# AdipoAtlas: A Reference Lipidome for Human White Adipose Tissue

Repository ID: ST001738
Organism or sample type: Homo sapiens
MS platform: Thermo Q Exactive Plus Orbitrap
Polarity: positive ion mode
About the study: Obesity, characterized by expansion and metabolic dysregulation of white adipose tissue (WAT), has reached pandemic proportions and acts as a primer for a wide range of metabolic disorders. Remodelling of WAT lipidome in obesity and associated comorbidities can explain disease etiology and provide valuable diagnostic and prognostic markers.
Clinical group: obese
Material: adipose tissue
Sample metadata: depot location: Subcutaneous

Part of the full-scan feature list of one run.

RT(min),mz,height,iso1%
17.87,782.566,1.9e7,48
17.91,198.185,1.1e7,-
17.92,158.027,1.4e7,7
17.94,158.027,1.5e7,-
17.95,757.621,9.6e6,42
17.96,810.600,1.1e8,49
18.01,100.076,7.4e6,-
18.02,832.582,7.3e6,52
18.09,144.982,6.1e6,-
18.11,100.076,7.2e6,-
18.13,768.553,1.2e7,47
18.14,158.027,1.5e7,-
18.19,786.600,2.0e8,49
18.21,198.185,1.2e7,-
18.26,808.582,2.3e7,46
18.26,100.076,6.7e6,-
18.27,144.982,6.1e6,-
18.35,158.027,1.6e7,-
18.36,523.472,1.1e7,35
18.39,558.509,1.2e7,36
18.39,563.464,1.0e7,37
18.40,549.488,2.6e7,36
18.44,198.185,1.3e7,-
18.45,584.525,4.2e7,39
18.45,589.480,3.3e7,37
18.45,100.076,8.8e6,-
18.48,144.982,6.7e6,-
18.51,158.027,1.6e7,7
18.55,744.590,5.7e7,45
18.55,718.574,3.6e7,44
18.55,812.616,2.6e7,51
18.56,766.572,7.4e6,45
18.61,144.982,6.3e6,-
18.63,794.605,2.2e7,49
18.63,100.076,7.0e6,-
18.64,575.503,1.5e7,41
18.66,158.027,1.5e7,-
18.69,610.540,6.6e7,41
18.69,615.496,3.8e7,40
18.69,636.556,3.6e7,43
18.69,641.511,2.1e7,42
18.72,158.027,1.5e7,-
18.74,752.558,1.8e7,48
18.75,746.606,2.2e7,47
18.75,100.076,7.3e6,-
18.75,772.622,6.2e6,49
18.78,144.982,6.7e6,-
18.82,158.027,1.5e7,7
18.83,144.982,6.8e6,-
18.86,770.605,1.3e7,49
18.86,720.590,9.4e6,47
18.86,796.621,6.3e6,52
18.92,144.982,6.8e6,-
19.00,158.027,1.4e7,-
19.04,144.982,6.6e6,-
19.06,833.650,9.3e6,52
19.07,811.668,3.0e7,52
19.20,788.616,1.0e8,49
19.20,759.637,2.8e7,47
19.20,762.600,1.4e7,48
19.20,811.601,6.8e6,20
19.23,785.653,2.6e7,50
19.23,810.598,1.3e7,-
19.23,100.076,7.3e6,-
19.23,807.634,6.4e6,-
19.25,158.027,1.5e7,-
19.29,214.090,2.4e8,-
19.42,144.982,6.8e6,-
19.45,144.982,7.1e6,-
19.50,158.027,1.7e7,-
19.54,643.527,1.8e7,45
19.54,646.537,1.5e7,38
19.60,612.556,1.2e8,40
19.60,577.519,5.5e7,42
19.60,638.571,5.4e7,43
19.60,641.581,4.7e7,39
19.60,603.534,1.5e7,44
19.60,606.544,1.3e7,-
19.60,551.503,1.2e7,40
19.63,614.562,1.1e7,-
19.67,586.540,1.4e7,38
19.67,313.273,1.4e7,23
19.67,339.289,1.3e7,-
19.68,617.511,4.4e7,41
19.68,591.496,6.8e6,39
19.71,578.587,1.3e7,39
19.82,144.982,7.0e6,-
19.85,158.027,1.7e7,7
19.89,799.668,8.2e6,51
19.93,668.595,9.5e6,46
19.94,144.982,7.2e6,-
19.97,198.185,1.4e7,-
19.97,100.076,7.6e6,-
20.00,158.027,1.4e7,-
20.01,144.982,6.7e6,-
20.04,158.027,1.7e7,-
20.10,158.027,1.6e7,-
20.11,813.684,6.4e7,52
20.14,835.666,1.9e7,50
20.21,198.185,1.4e7,-
20.24,158.027,1.7e7,7
20.30,144.982,6.5e6,-
20.33,787.668,5.3e7,49
20.33,809.650,1.4e7,48
20.35,214.090,2.4e8,-
20.35,158.027,1.7e7,-
20.40,144.982,6.2e6,-
20.54,144.982,6.3e6,-
20.56,158.027,1.7e7,-
20.65,632.634,7.3e6,-
20.70,645.543,9.1e6,40
20.73,144.982,6.7e6,-
20.76,158.027,1.7e7,-
20.81,606.618,1.0e7,43
20.83,158.027,1.7e7,-
20.92,801.684,1.4e7,48
20.92,670.611,7.5e6,44
20.95,144.982,6.6e6,-
21.00,158.027,1.8e7,7
21.00,214.090,2.5e8,-
21.05,144.982,6.5e6,-
21.13,670.611,6.3e6,-
21.20,144.982,6.5e6,-
21.25,158.027,1.7e7,-
21.26,144.982,6.4e6,-
21.28,158.027,1.9e7,-
21.34,214.090,2.5e8,-
21.37,158.027,1.6e7,-
21.42,815.700,2.3e7,52
21.42,837.682,8.2e6,51
21.50,198.185,1.5e7,-
21.50,100.076,7.6e6,-
21.58,144.982,6.1e6,-
21.59,158.027,1.8e7,-
21.71,158.027,1.7e7,-
21.87,158.027,1.7e7,-
21.99,158.027,1.9e7,6
22.15,158.027,1.9e7,7
22.23,100.076,7.1e6,-
22.28,158.027,2.0e7,-
22.34,214.090,2.7e8,-
22.34,158.027,2.0e7,6
22.35,141.000,6.2e6,-
22.39,686.642,6.5e6,48
22.53,158.027,1.9e7,7
22.66,214.090,2.7e8,-
22.66,158.027,1.9e7,-
22.77,214.090,2.6e8,-
22.81,214.090,2.8e8,-
22.81,158.027,1.9e7,-
22.81,141.000,6.1e6,8
22.86,158.027,1.8e7,-
22.89,141.000,6.1e6,-
22.92,214.090,2.8e8,-
22.92,158.027,2.0e7,-
23.04,766.692,1.0e7,53
23.08,214.090,2.8e8,-
23.08,141.000,6.3e6,-
23.11,818.723,2.0e7,60
23.11,792.707,1.6e7,54
23.11,823.678,8.0e6,58
23.11,797.662,6.2e6,51
23.21,158.027,1.9e7,7
23.28,844.738,1.0e7,-
23.34,870.754,1.2e7,59
23.34,896.770,7.5e6,64
23.39,158.027,2.0e7,7
23.46,198.185,1.3e7,-
23.49,214.090,2.8e8,-
23.49,158.027,2.0e7,-
23.60,820.738,7.5e7,54
23.60,794.723,4.5e7,54
23.60,922.785,7.1e6,60
23.60,825.694,6.8e6,59
23.64,158.027,1.9e7,-
23.66,846.754,8.2e7,59
23.66,768.707,7.8e6,53
23.69,851.709,7.4e6,-
23.69,100.076,6.8e6,-
23.70,158.027,1.9e7,-
23.71,141.000,6.1e6,-
23.73,900.792,6.8e6,23
23.75,872.770,7.9e7,62
23.75,898.785,3.3e7,65
23.75,877.725,1.1e7,59
23.84,834.754,7.6e6,57
23.89,158.027,1.9e7,7
23.93,860.770,7.2e6,60
24.01,924.801,1.3e7,67
24.05,158.027,2.0e7,-
24.05,141.000,6.3e6,-
24.10,848.770,1.6e8,58
24.10,853.725,9.7e6,56
24.10,100.076,6.9e6,-
24.13,851.779,6.3e6,-
24.16,158.027,1.9e7,-
24.19,822.754,7.5e7,55
24.19,900.801,6.9e7,65
24.19,879.740,1.3e7,-
24.20,874.785,2.3e8,59
24.21,796.738,1.3e7,57
24.21,880.744,8.0e6,33
24.26,158.027,1.9e7,-
24.26,198.185,1.1e7,-
24.32,198.185,1.3e7,-
24.32,100.076,7.6e6,-
24.34,214.090,2.8e8,-
24.34,158.027,1.8e7,-
24.39,862.785,1.5e7,62
24.39,100.076,6.9e6,-
24.42,926.816,6.5e6,-
24.46,836.770,7.9e6,59
24.51,100.076,6.1e6,-
24.53,158.027,2.1e7,-
24.59,907.772,8.0e6,64
24.65,158.027,1.8e7,-
24.69,902.816,9.0e7,63
24.69,905.826,1.8e7,48
24.71,876.801,2.9e8,61
24.71,881.756,1.3e7,55
24.77,158.027,1.8e7,-
24.78,141.000,6.1e6,-
24.80,850.785,1.1e8,59
24.80,100.076,7.6e6,-
24.85,824.769,1.4e7,57
24.95,100.076,6.3e6,10
25.04,100.076,6.2e6,-
25.16,158.027,1.8e7,-
25.20,214.090,2.9e8,-
25.20,158.027,2.2e7,6
25.21,231.116,9.7e6,12
25.27,100.076,6.4e6,-
25.32,214.090,2.7e8,-
25.40,909.787,7.6e6,63
25.40,100.076,6.3e6,-
25.43,904.832,3.1e7,64
25.48,214.090,2.9e8,-
25.48,158.027,2.0e7,7
25.49,141.000,6.3e6,-
25.54,878.817,2.3e7,63
25.58,158.027,1.9e7,-
25.60,198.185,1.4e7,-
25.60,100.076,7.2e6,10
25.65,141.000,6.2e6,-
25.70,214.090,2.9e8,-
25.70,158.027,2.1e7,-
25.75,231.116,9.4e6,-
25.82,214.090,2.7e8,-
25.94,214.090,2.7e8,-
25.97,100.076,6.7e6,9
25.98,158.027,2.0e7,-
26.04,214.090,2.8e8,-
26.04,158.027,2.0e7,7
26.10,214.090,2.8e8,-
26.10,158.027,2.1e7,-
26.21,100.076,6.4e6,-
26.24,158.027,2.0e7,-
26.30,214.090,2.7e8,-
26.31,158.027,1.9e7,7
26.35,158.027,1.4e7,-
26.35,198.185,1.3e7,-
26.35,100.076,6.3e6,-
26.37,214.090,2.7e8,-
26.42,214.090,2.8e8,-
26.42,158.027,2.1e7,6
26.42,141.000,6.2e6,-
26.55,100.076,6.6e6,9
26.59,214.090,2.8e8,-
26.59,158.027,2.0e7,7
26.65,214.090,2.7e8,-
26.69,198.185,1.3e7,-
26.71,214.090,2.8e8,-
26.82,158.027,2.0e7,-
26.84,100.076,6.5e6,-
26.93,158.027,1.9e7,-
26.98,100.076,6.5e6,-
27.01,158.027,2.0e7,-
27.12,214.090,2.8e8,-
27.12,100.076,6.2e6,11
27.14,100.076,7.0e6,9
27.20,214.090,2.9e8,11
27.20,141.000,6.6e6,-
27.27,214.090,2.7e8,-
27.27,158.027,2.0e7,-
27.32,214.090,2.7e8,-
27.32,231.116,9.6e6,-
27.34,158.027,1.8e7,-
27.41,214.090,2.7e8,-
27.41,158.027,2.0e7,7
27.42,216.085,1.3e7,-
27.48,144.982,1.6e7,-
27.51,103.956,6.9e6,-
27.52,146.980,2.6e7,4
27.53,198.185,1.4e7,-
27.53,100.076,7.2e6,-
27.55,144.982,1.4e8,-
27.57,164.013,3.1e7,-
27.58,103.956,2.9e7,-
27.58,186.044,1.2e7,7
27.58,146.980,1.2e8,-
27.58,145.017,7.6e6,-
27.59,121.966,1.9e7,-
27.60,103.956,4.3e7,2
27.64,125.986,1.8e7,4
27.64,158.027,1.5e7,-
27.65,164.013,3.1e7,6
27.65,121.966,2.6e7,-
27.65,123.965,1.2e7,-
27.65,167.013,8.4e6,5
27.66,144.982,4.3e8,-
27.66,103.956,5.2e7,-
27.67,105.954,3.0e7,-
27.68,103.956,6.9e7,-
27.68,216.085,7.7e6,-
27.71,121.966,3.2e7,-
27.71,105.954,3.0e7,2
27.71,145.985,2.0e7,3
27.71,123.965,1.5e7,3
27.71,144.982,4.4e8,0
27.73,103.956,6.6e7,2
27.73,123.965,1.5e7,-
27.76,158.027,1.1e7,-
27.77,100.076,6.6e6,-
27.77,146.980,1.8e8,-
27.77,121.966,2.7e7,-
27.81,103.956,5.6e7,-
27.83,103.956,5.7e7,-
27.83,123.965,1.1e7,-
27.85,146.980,1.5e8,-
27.85,105.954,1.7e7,-
27.86,103.956,3.7e7,-
27.88,105.954,1.7e7,-
27.91,158.027,8.7e6,-
27.96,146.980,1.0e8,0
27.97,121.966,1.7e7,-
27.97,105.954,1.3e7,-
27.97,103.956,3.2e7,-
28.03,146.980,8.7e7,0
28.03,103.956,2.7e7,-
28.03,121.966,1.3e7,-
28.04,144.982,1.9e8,-
28.05,100.076,6.3e6,8
28.06,103.956,2.3e7,-
28.09,103.956,2.1e7,-
28.09,105.954,9.3e6,-
28.10,146.980,6.5e7,-
28.10,158.027,7.2e6,-
28.12,105.954,8.2e6,-
28.16,121.966,8.5e6,-
28.16,144.982,1.5e8,-
28.17,103.956,1.8e7,-
28.18,146.980,6.0e7,-
28.19,103.956,1.4e7,-
28.23,146.980,4.8e7,-
28.27,103.956,1.3e7,-
28.35,158.027,7.4e6,-
28.39,144.982,7.7e7,0
28.43,146.980,3.2e7,-
28.46,144.982,6.7e7,-
28.51,146.980,2.8e7,-
28.53,103.956,7.7e6,-
28.56,144.982,5.8e7,-
28.60,146.980,2.4e7,-
28.63,144.982,5.2e7,-
28.64,103.956,6.1e6,-
28.67,146.980,2.3e7,-
28.67,100.076,6.4e6,8
28.78,144.982,4.1e7,5
28.86,198.185,1.1e7,-
28.89,158.027,6.9e6,-
28.92,158.027,6.4e6,-
28.95,158.027,7.0e6,-
28.97,144.982,3.6e7,-
29.06,146.980,1.5e7,-
29.12,158.027,7.1e6,7
29.15,158.027,6.6e6,-
29.18,144.982,2.9e7,-
29.18,146.980,1.3e7,-
29.21,158.027,7.2e6,7
29.24,144.982,2.6e7,-
29.25,158.027,6.8e6,-
29.33,144.982,2.6e7,4
29.37,158.027,7.0e6,-
29.43,146.980,1.1e7,4
29.46,144.982,2.4e7,-
29.55,146.980,1.0e7,-
29.56,144.982,2.2e7,-
29.59,144.982,2.2e7,-
29.69,146.980,9.9e6,5
29.76,144.982,2.1e7,5
29.77,158.027,7.9e6,-
29.83,144.982,1.9e7,5
29.86,146.980,8.7e6,5
29.92,144.982,1.9e7,-
29.93,198.185,1.1e7,-
29.95,146.980,8.3e6,-
30.01,158.027,6.4e6,7
30.06,144.982,1.8e7,-
30.06,146.980,8.1e6,5
30.11,144.982,1.7e7,-
